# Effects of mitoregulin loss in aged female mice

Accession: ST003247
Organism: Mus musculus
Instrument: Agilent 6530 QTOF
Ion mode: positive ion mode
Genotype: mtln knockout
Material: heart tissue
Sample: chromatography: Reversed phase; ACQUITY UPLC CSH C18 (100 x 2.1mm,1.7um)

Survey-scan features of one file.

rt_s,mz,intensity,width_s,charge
715,864.712,4.8e3,9,1
715,548.503,4.7e3,83,1
715,788.654,2.5e3,6,1
715,635.541,1.8e3,11,-
715,369.351,1.7e3,11,-
715,806.570,1.1e4,9,-
715,1541.951,6.1e3,6,1
715,722.648,3.5e3,13,1
715,1503.987,3.2e3,8,1
715,758.571,1.9e3,9,-
715,816.687,1.8e3,11,-
715,1535.936,1.7e3,6,1
716,892.721,1.0e4,7,1
716,810.601,3.8e3,11,1
716,792.562,3.6e3,12,1
717,940.741,4.7e3,15,-
717,654.640,2.0e3,8,1
718,666.675,5.0e3,7,1
718,833.629,2.9e3,4,-
718,760.765,2.3e3,7,1
718,849.619,1.7e3,8,1
719,754.650,8.3e3,6,1
719,709.659,7.2e3,7,1
722,987.691,5.2e3,8,1
722,1036.833,5.2e3,7,1
722,1545.978,2.0e3,11,1
723,1541.021,1.7e4,9,1
723,971.710,1.2e4,6,1
723,1565.016,9.3e3,9,1
723,987.683,5.8e3,5,1
723,1523.989,3.3e3,10,1
723,1050.849,2.8e3,9,1
723,1050.843,2.8e3,11,1
723,700.657,2.7e3,6,1
724,678.677,4.4e3,8,1
724,1414.974,3.5e3,9,1
724,895.695,2.3e3,8,-
724,997.732,2.0e3,10,-
725,1567.025,4.6e3,11,1
725,1021.727,4.1e3,6,1
725,1037.703,2.1e3,4,1
725,765.779,1.7e3,9,-
725,845.666,1.7e3,11,-
725,1112.868,1.6e3,9,1
725,1016.770,1.3e4,6,1
725,1047.744,5.4e3,6,1
725,1063.718,2.2e3,6,1
725,1045.796,1.7e3,8,-
726,1042.789,1.5e4,8,1
726,871.689,2.8e3,9,1
727,1491.005,1.8e4,8,1
727,921.701,4.3e3,7,1
727,1494.011,3.3e3,4,-
727,945.700,3.2e3,4,1
727,1445.947,2.9e3,9,1
727,867.607,2.4e3,6,1
727,501.409,1.8e3,57,-
728,1423.965,5.1e3,8,1
728,1010.820,1.7e3,9,1
728,913.684,1.7e3,6,-
728,940.741,1.1e4,6,1
728,1010.814,1.9e3,9,1
729,916.741,1.7e4,9,1
729,890.728,6.7e3,19,1
729,864.712,5.8e3,8,1
729,910.768,4.6e3,9,1
729,986.818,2.8e3,13,1
729,868.728,2.1e3,11,-
729,965.815,1.8e3,10,-
729,934.787,1.7e3,10,1
730,878.727,2.1e3,11,1
730,738.663,3.6e3,11,1
730,936.803,2.0e3,11,-
731,1000.833,1.6e3,12,-
732,764.674,9.3e3,8,1
732,834.747,2.9e3,9,1
732,760.586,2.9e3,19,-
732,976.835,2.5e3,20,-
732,788.633,1.9e3,6,-
732,786.603,1.9e3,16,-
732,1012.833,1.7e4,7,1
732,1026.848,7.4e3,8,1
732,807.574,6.0e3,15,-
732,1455.988,5.9e3,7,1
732,599.504,4.3e3,8,1
732,836.611,3.2e3,16,-
732,1487.936,3.0e3,6,1
732,194.117,3.0e3,46,-
732,826.696,2.1e3,9,1
733,808.647,4.9e3,6,-
733,1495.959,4.3e3,8,1
734,1002.809,2.4e3,4,1
734,1494.445,1.9e3,8,-
734,1024.827,1.7e3,11,-
735,790.691,1.0e4,10,1
735,781.649,5.1e3,6,-
735,782.629,3.2e3,4,-
735,860.763,2.5e3,14,1
735,988.801,2.4e3,4,-
735,980.773,3.1e3,7,1
